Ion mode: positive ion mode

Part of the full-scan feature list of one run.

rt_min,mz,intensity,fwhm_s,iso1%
4.15,718.845,9.5e4,2,62
4.15,599.866,8.8e4,2,-
4.15,717.249,8.5e4,2,-
4.15,600.709,8.2e4,2,-
4.15,603.695,7.4e4,2,90
4.15,714.045,7.4e4,2,-
4.15,593.188,6.7e4,2,-
4.15,903.558,6.3e4,1,-
4.15,597.692,6.3e4,2,-
4.15,287.180,6.0e4,2,-
4.15,904.798,6.0e4,1,-
4.15,904.553,5.8e4,1,-
4.15,610.350,4.3e4,1,-
4.15,397.242,3.8e4,8,-
4.15,735.850,9.9e4,2,-
4.15,199.126,9.6e4,8,-
4.15,737.247,8.9e4,2,-
4.15,714.433,7.1e4,9,-
4.15,903.308,6.9e4,2,-
4.15,606.554,6.8e4,2,-
4.15,605.208,6.8e4,2,-
4.15,731.852,6.6e4,2,-
4.15,726.054,6.4e4,1,-
4.15,613.205,6.3e4,2,-
4.15,729.224,6.2e4,1,-
4.15,616.880,6.0e4,1,-
4.15,915.805,5.8e4,1,-
4.15,723.841,5.8e4,2,-
4.15,606.695,5.7e4,2,-
4.15,915.552,5.2e4,1,-
4.15,943.565,5.0e4,7,-
4.15,314.867,4.0e4,5,-
4.16,612.881,1.0e5,3,-
4.16,620.707,9.8e4,2,85
4.16,607.037,9.6e4,2,-
4.16,740.461,8.5e4,2,-
4.16,605.380,8.2e4,1,-
4.16,745.256,8.0e4,2,58
4.16,608.058,7.8e4,2,-
4.16,617.703,6.8e4,2,-
4.16,614.199,6.8e4,2,111
4.16,612.561,6.5e4,2,-
4.16,734.858,6.3e4,2,-
4.16,618.354,4.0e4,1,-
4.16,615.060,3.8e4,2,-
4.16,329.542,3.4e4,6,-
4.16,604.367,1.0e5,5,-
4.16,620.881,9.8e4,2,85
4.16,625.208,9.5e4,2,67
4.16,608.710,9.5e4,2,-
4.16,624.220,9.4e4,2,174
4.16,617.559,9.3e4,2,-
4.16,744.656,9.2e4,2,70
4.16,622.724,9.1e4,2,119
4.16,538.329,9.0e4,8,-
4.16,613.375,8.6e4,2,145
4.16,619.208,8.4e4,2,-
4.16,753.461,8.3e4,3,54
4.16,744.269,7.6e4,2,-
4.16,735.461,7.5e4,2,-
4.16,754.063,7.0e4,2,-
4.16,615.384,6.9e4,2,-
4.16,621.880,6.7e4,2,-
4.16,516.316,6.5e4,8,-
4.16,353.217,6.2e4,9,-
4.16,914.314,6.0e4,2,67
4.16,926.562,5.5e4,1,-
4.16,534.755,5.2e4,2,-
4.16,937.567,5.0e4,2,-
4.16,692.920,4.8e4,1,-
4.16,622.206,4.0e4,1,-
4.16,629.864,3.9e4,1,-
4.16,300.191,3.8e4,6,-
4.16,124.080,3.7e4,6,-
4.16,146.094,3.6e4,4,-
4.17,621.063,1.0e5,2,-
4.17,629.052,1.0e5,3,-
4.17,762.668,9.7e4,2,60
4.17,761.474,9.7e4,2,-
4.17,761.679,9.0e4,2,-
4.17,627.391,8.8e4,1,89
4.17,629.212,8.6e4,3,65
4.17,627.216,6.9e4,2,112
4.17,622.062,6.8e4,1,-
4.17,753.075,6.7e4,2,-
4.17,549.918,6.3e4,2,-
4.17,634.574,5.7e4,1,-
4.17,544.193,5.2e4,2,-
4.17,936.330,4.9e4,2,93
4.17,937.813,4.5e4,1,-
4.17,714.933,4.1e4,2,-
4.17,632.363,4.0e4,1,-
4.17,755.437,3.9e4,2,-
4.17,543.765,3.8e4,1,-
4.17,633.364,3.6e4,2,-
4.17,642.227,9.9e4,2,82
4.17,643.723,9.8e4,3,-
4.17,640.219,9.5e4,2,61
4.17,771.269,9.3e4,2,64
4.17,762.270,8.8e4,2,-
4.17,770.281,8.0e4,2,-
4.17,637.922,7.3e4,2,-
4.17,761.876,7.0e4,2,-
4.17,637.393,7.0e4,3,-
4.17,636.217,6.7e4,2,91
4.17,762.869,6.4e4,2,-
4.17,640.053,6.4e4,2,-
4.17,550.629,5.1e4,2,-
4.17,639.866,4.6e4,1,92
4.18,780.077,8.7e4,2,67
4.18,626.387,8.7e4,4,-
4.18,656.905,8.5e4,4,72
4.18,649.579,8.4e4,2,-
4.18,780.279,8.1e4,2,-
4.18,780.474,8.0e4,3,-
4.18,642.894,7.8e4,2,-
4.18,653.580,7.3e4,2,-
4.18,646.395,7.2e4,2,187
4.18,553.626,6.4e4,2,-
4.18,549.773,6.4e4,2,-
4.18,649.402,6.3e4,2,-
4.18,553.770,6.2e4,2,-
4.18,647.080,5.7e4,1,-
4.18,647.722,5.5e4,2,92
4.18,557.623,5.3e4,2,-
4.18,958.592,5.1e4,1,-
4.18,547.484,5.0e4,2,-
4.18,551.192,4.7e4,2,-
4.18,540.906,4.4e4,2,-
4.18,969.349,4.3e4,1,-
4.18,789.480,3.8e4,2,-
4.18,645.241,1.0e5,3,-
4.18,650.235,9.4e4,2,-
4.18,652.732,9.0e4,3,-
4.18,652.081,7.8e4,2,134
4.18,626.379,7.8e4,6,-
4.18,568.932,7.8e4,2,-
4.18,647.220,7.6e4,2,63
4.18,654.726,7.5e4,2,55
4.18,644.742,7.2e4,2,-
4.18,779.086,7.2e4,2,-
4.18,657.736,7.2e4,2,-
4.18,656.741,6.8e4,2,-
4.18,563.061,6.6e4,2,-
4.18,556.773,6.5e4,2,-
4.18,659.915,6.5e4,2,175
4.18,789.086,6.4e4,2,-
4.18,658.733,6.3e4,3,-
4.18,562.206,6.3e4,1,-
4.18,563.202,6.2e4,3,-
4.18,644.076,6.0e4,3,-
4.18,562.926,6.0e4,2,-
4.18,787.892,5.8e4,2,-
4.18,556.060,5.6e4,2,-
4.18,562.635,5.1e4,2,-
4.18,560.773,5.0e4,2,-
4.18,562.776,4.9e4,1,-
4.18,650.723,4.8e4,2,-
4.18,560.061,4.7e4,2,-
4.18,656.583,4.1e4,1,-
4.18,642.576,4.0e4,2,-
4.18,661.880,3.7e4,1,-
4.19,575.080,8.1e4,3,-
4.19,657.570,7.8e4,2,-
4.19,569.352,7.7e4,2,-
4.19,562.349,7.7e4,2,-
4.19,569.496,7.2e4,2,-
4.19,664.736,6.9e4,3,92
4.19,664.092,6.8e4,2,55
4.19,569.636,6.6e4,1,-
4.19,788.093,6.5e4,2,-
4.19,657.086,6.3e4,2,-
4.19,562.495,6.3e4,3,-
4.19,668.412,6.1e4,2,87
4.19,571.933,5.9e4,2,-
4.19,797.886,5.9e4,2,-
4.19,568.083,5.4e4,2,-
4.19,579.631,5.4e4,1,-
4.19,569.782,5.3e4,2,-
4.19,568.499,5.3e4,2,-
4.19,665.241,5.2e4,2,-
4.19,796.894,5.2e4,2,-
4.19,563.914,5.1e4,2,-
4.19,569.919,5.1e4,3,-
4.19,579.484,4.6e4,1,-
4.19,661.729,4.6e4,2,92
4.19,566.349,4.6e4,2,-
4.19,788.294,4.5e4,1,-
4.19,570.203,4.4e4,2,-
4.19,659.409,4.4e4,1,-
4.19,575.354,4.0e4,2,-
4.19,561.931,3.6e4,2,-
4.19,574.933,1.0e5,3,-
4.19,568.786,8.6e4,2,-
4.19,578.786,8.3e4,3,-
4.19,666.919,7.9e4,2,87
4.19,581.359,7.8e4,2,-
4.19,574.784,7.7e4,2,-
4.19,581.785,7.5e4,2,-
4.19,578.636,7.1e4,2,-
4.19,572.638,6.6e4,2,-
4.19,650.082,6.6e4,2,-
4.19,672.238,6.5e4,3,-
4.19,679.099,6.4e4,2,-
4.19,678.917,6.3e4,4,-
4.19,576.355,6.0e4,2,-
4.19,572.500,5.9e4,2,-
4.19,567.933,5.6e4,2,-
4.19,806.695,5.6e4,2,-
4.19,578.086,5.5e4,2,-
4.19,671.747,5.4e4,2,-
4.19,559.922,5.3e4,3,-
4.19,572.784,5.3e4,2,-
4.19,576.483,5.1e4,2,-
4.19,665.732,5.1e4,2,-
4.19,797.690,5.1e4,2,-
4.19,580.941,4.9e4,2,-
4.19,576.635,4.8e4,2,-
4.19,678.749,4.7e4,3,-
4.19,572.351,4.7e4,2,-
4.19,796.695,4.6e4,2,-
4.19,666.749,4.4e4,2,-
4.19,805.498,4.4e4,2,-
4.19,580.509,4.3e4,1,-
4.19,585.637,4.3e4,2,-
4.19,579.084,4.2e4,2,-
4.19,676.742,4.2e4,2,-
4.19,797.490,4.0e4,2,-
4.19,578.482,3.9e4,1,-
4.19,680.396,3.8e4,3,-
4.20,588.220,8.8e4,2,-
4.20,581.219,8.7e4,2,-
4.20,674.259,8.5e4,2,93
4.20,582.634,8.0e4,2,-
4.20,674.915,7.7e4,2,156
4.20,582.788,7.6e4,2,-
4.20,682.249,7.5e4,3,146
4.20,675.425,7.5e4,2,-
4.20,675.914,7.1e4,2,88
4.20,675.746,7.0e4,2,129
4.20,581.506,6.5e4,2,-
4.20,588.502,6.0e4,3,-
4.20,588.790,5.8e4,2,-
4.20,585.221,5.8e4,2,-
4.20,674.096,5.7e4,2,141
4.20,667.415,5.4e4,2,-
4.20,582.215,5.3e4,2,-
4.20,683.747,4.9e4,2,-
4.20,673.092,4.7e4,2,-
4.20,686.262,4.3e4,2,-
4.20,586.637,4.1e4,2,-
4.20,670.237,4.0e4,2,-
4.20,805.706,4.0e4,2,-
4.20,824.499,3.7e4,2,-
4.20,687.099,3.6e4,2,-
4.20,587.510,1.0e5,2,-
4.20,689.764,1.0e5,2,75
4.20,689.922,9.3e4,3,44
4.20,689.106,9.3e4,2,76
4.20,683.255,8.2e4,2,65
4.20,593.097,7.7e4,2,-
4.20,594.512,7.6e4,2,-
4.20,697.104,7.6e4,2,-
4.20,587.796,7.6e4,2,-
4.20,690.760,7.5e4,3,-
4.20,588.365,7.5e4,2,-
4.20,594.795,7.3e4,3,-
4.20,588.929,7.2e4,2,-
4.20,594.087,7.1e4,2,-
4.20,681.766,7.0e4,2,95
4.20,586.944,6.8e4,2,-
4.20,593.656,6.8e4,2,-
4.20,600.376,6.7e4,2,-
4.20,585.072,6.5e4,2,-
4.20,578.932,6.3e4,2,-
4.20,679.743,6.2e4,2,-
4.20,600.659,6.1e4,2,-
4.20,584.936,5.9e4,2,-
4.20,688.934,5.7e4,2,100
4.20,593.244,5.2e4,2,-
4.20,815.297,5.2e4,1,-
4.20,595.362,5.2e4,2,-
4.20,587.091,5.2e4,2,-
4.20,585.785,5.1e4,3,-
4.20,587.942,4.9e4,2,-
4.20,690.260,4.8e4,2,143
4.20,687.749,4.8e4,2,-
4.20,693.606,4.6e4,1,-
4.20,823.315,4.5e4,2,-
4.20,596.950,4.5e4,2,-
4.20,590.797,4.4e4,2,-
4.20,590.946,4.3e4,1,-
4.20,697.921,4.2e4,2,137
4.20,814.308,3.6e4,2,-
4.20,601.220,3.6e4,2,-
4.20,824.304,3.2e4,2,-
4.20,592.491,3.0e4,1,-
4.20,691.101,2.9e4,1,-
4.20,686.604,2.6e4,1,-
4.21,600.097,9.9e4,3,-
4.21,594.654,8.9e4,2,-
4.21,599.948,7.1e4,2,-
4.21,597.799,6.9e4,3,-
4.21,606.663,6.6e4,2,-
4.21,696.614,6.1e4,2,-
4.21,601.087,5.4e4,2,-
4.21,597.943,5.4e4,2,-
4.21,605.962,5.1e4,2,-
4.21,592.947,5.0e4,1,-
4.21,597.650,4.9e4,2,-
4.21,607.652,4.7e4,2,-
4.21,603.800,4.6e4,2,-
4.21,703.616,4.2e4,2,81
4.21,604.645,4.1e4,2,-
4.21,599.804,3.9e4,2,-
4.21,686.746,3.7e4,2,-
4.21,597.492,3.6e4,2,-
4.21,598.643,3.6e4,1,-
4.21,832.118,3.6e4,1,-
4.21,600.518,3.5e4,1,-
4.21,691.246,3.5e4,2,-
4.21,701.756,3.4e4,2,-
4.21,610.496,3.1e4,2,-
4.21,600.800,9.6e4,2,-
4.21,600.947,8.0e4,2,-
4.21,607.230,7.5e4,2,-
4.21,606.377,7.3e4,2,61
4.21,607.088,6.9e4,2,-
4.21,612.961,6.9e4,3,-
4.21,711.771,6.8e4,3,56
4.21,613.520,6.2e4,2,-
4.21,603.953,5.6e4,2,-
4.21,704.436,5.5e4,2,92
4.21,605.812,5.4e4,2,-
4.21,705.266,5.4e4,2,-
4.21,696.268,5.4e4,2,-
4.21,607.797,5.3e4,2,54
4.21,606.806,5.2e4,2,-
4.21,601.647,5.0e4,2,-
4.21,696.930,5.0e4,2,178
4.21,703.775,4.9e4,2,70
4.21,604.103,4.8e4,2,-
4.21,697.425,4.8e4,3,101
4.21,704.274,4.7e4,2,151
4.21,712.602,4.4e4,2,-
4.21,603.648,4.4e4,2,-
4.21,711.119,4.4e4,2,99
4.21,705.433,4.3e4,1,-
4.21,613.801,4.3e4,2,-
4.21,712.117,3.9e4,2,-
4.21,607.941,3.6e4,3,-
4.21,609.954,3.4e4,2,-
4.21,833.104,3.3e4,2,-
4.21,610.232,3.2e4,2,-
4.21,832.916,3.1e4,2,-
4.21,608.647,3.1e4,2,-
4.21,608.496,3.0e4,1,-
4.21,840.925,2.9e4,1,-
4.21,841.713,2.9e4,2,-
4.21,708.117,2.8e4,2,-
4.21,610.648,2.6e4,1,-
4.21,623.356,2.5e4,2,-
4.21,712.435,2.5e4,2,152
4.21,840.726,2.4e4,1,-
4.22,612.811,9.4e4,2,-
4.22,618.962,8.1e4,3,-
4.22,612.668,7.2e4,2,-
4.22,619.809,6.8e4,2,-
4.22,606.524,6.0e4,3,-
4.22,611.965,5.6e4,2,-
4.22,606.953,5.5e4,3,-
4.22,613.661,5.3e4,2,-
4.22,719.274,4.9e4,2,-
4.22,612.109,4.8e4,2,-
4.22,615.957,3.6e4,2,63
4.22,613.236,3.5e4,2,-
4.22,625.672,3.4e4,2,-
4.22,613.956,3.2e4,2,-
4.22,612.257,3.2e4,2,-
4.22,618.537,3.1e4,1,-
4.22,611.808,3.0e4,2,-
4.22,622.113,2.8e4,2,-
4.22,622.658,2.8e4,2,-
4.22,622.950,2.8e4,2,-
4.22,610.955,2.6e4,2,-
4.22,614.503,2.4e4,1,-
4.22,718.941,2.3e4,1,111
4.22,629.239,2.1e4,2,-
4.22,618.114,2.1e4,2,-
4.22,544.463,1.9e4,1,-
4.23,619.110,7.2e4,2,-
4.23,619.667,5.4e4,2,-
4.23,618.812,5.4e4,2,-
4.23,619.956,5.2e4,3,-
4.23,626.100,5.2e4,2,-
4.23,625.385,5.2e4,3,-
4.23,625.245,4.8e4,2,-
4.23,726.449,4.2e4,2,97
4.23,624.683,4.1e4,2,-
4.23,615.812,3.9e4,2,-
